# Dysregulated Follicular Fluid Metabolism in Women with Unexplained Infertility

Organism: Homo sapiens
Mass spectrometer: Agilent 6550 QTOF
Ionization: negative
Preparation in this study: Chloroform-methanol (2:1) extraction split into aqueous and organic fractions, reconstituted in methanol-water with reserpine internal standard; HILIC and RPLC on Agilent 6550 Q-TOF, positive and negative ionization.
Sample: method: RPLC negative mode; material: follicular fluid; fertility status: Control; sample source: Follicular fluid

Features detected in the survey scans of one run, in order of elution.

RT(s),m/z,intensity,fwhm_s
595,793.016,2.4e3,106
595,807.016,2.4e3,69
595,479.000,2.2e3,118
595,843.017,2.2e3,44
595,813.015,2.2e3,40
595,823.021,2.2e3,20
595,739.008,2.2e3,65
595,835.019,2.2e3,38
595,841.025,2.1e3,29
595,839.019,2.0e3,33
595,781.012,2.0e3,24
595,689.005,2.0e3,61
595,831.021,2.0e3,29
598,572.351,2.9e3,19
598,282.986,2.6e3,86
598,833.018,2.6e3,57
598,330.988,2.6e3,116
598,857.016,2.3e3,82
598,875.019,2.3e3,44
598,863.016,2.3e3,41
598,681.014,2.3e3,128
598,929.031,2.2e3,14
598,791.014,2.1e3,33
598,891.023,2.1e3,48
598,308.994,2.1e3,179
598,797.017,2.1e3,61
598,817.017,2.1e3,73
602,580.993,3.2e3,26
602,883.019,2.6e3,69
602,771.014,2.5e3,62
602,903.019,2.4e3,70
602,721.009,2.4e3,19
602,588.991,2.3e3,113
602,198.807,2.3e3,25
602,865.022,2.3e3,33
602,803.018,2.3e3,43
602,855.017,2.3e3,40
602,837.017,2.2e3,52
602,827.018,2.2e3,60
602,789.010,2.2e3,44
602,785.018,2.2e3,58
602,829.019,2.1e3,61
602,879.018,2.1e3,52
602,895.023,1.9e3,49
605,378.992,2.7e3,164
605,514.357,2.7e3,18
605,358.993,2.5e3,193
605,943.021,2.4e3,29
605,819.018,2.3e3,45
605,881.021,2.2e3,29
605,849.017,2.2e3,59
605,871.019,2.2e3,52
605,625.464,2.2e3,28
605,935.021,2.1e3,32
605,921.024,2.1e3,18
605,905.016,2.1e3,41
605,899.026,1.9e3,14
609,869.019,2.4e3,57
609,374.993,2.4e3,121
609,901.021,2.3e3,61
609,915.023,2.3e3,28
609,907.022,2.2e3,54
609,340.990,2.2e3,37
609,961.023,2.2e3,42
609,893.021,2.2e3,37
609,553.004,2.2e3,101
609,923.028,2.1e3,21
609,290.986,2.1e3,18
609,538.994,2.1e3,89
609,495.007,2.0e3,33
609,951.023,2.0e3,21
609,971.023,2.0e3,29
612,614.443,3.3e3,18
612,588.431,3.2e3,21
612,230.987,2.7e3,180
612,508.882,2.6e3,54
612,947.022,2.3e3,29
612,877.021,2.3e3,29
612,506.884,2.2e3,39
612,965.023,2.2e3,37
612,638.997,2.2e3,28
612,985.028,2.2e3,23
612,927.021,2.2e3,32
612,546.839,2.2e3,29
612,885.020,2.1e3,28
612,949.021,2.1e3,32
612,957.025,2.1e3,17
612,941.018,2.1e3,14
612,959.026,2.0e3,29
612,937.022,2.0e3,29
612,510.880,2.0e3,42
612,414.995,2.0e3,47
612,909.024,2.0e3,25
612,973.026,2.0e3,29
612,997.025,1.9e3,26
615,967.024,2.2e3,25
615,897.022,2.1e3,28
615,983.021,2.1e3,26
615,977.024,2.0e3,42
615,508.999,2.0e3,35
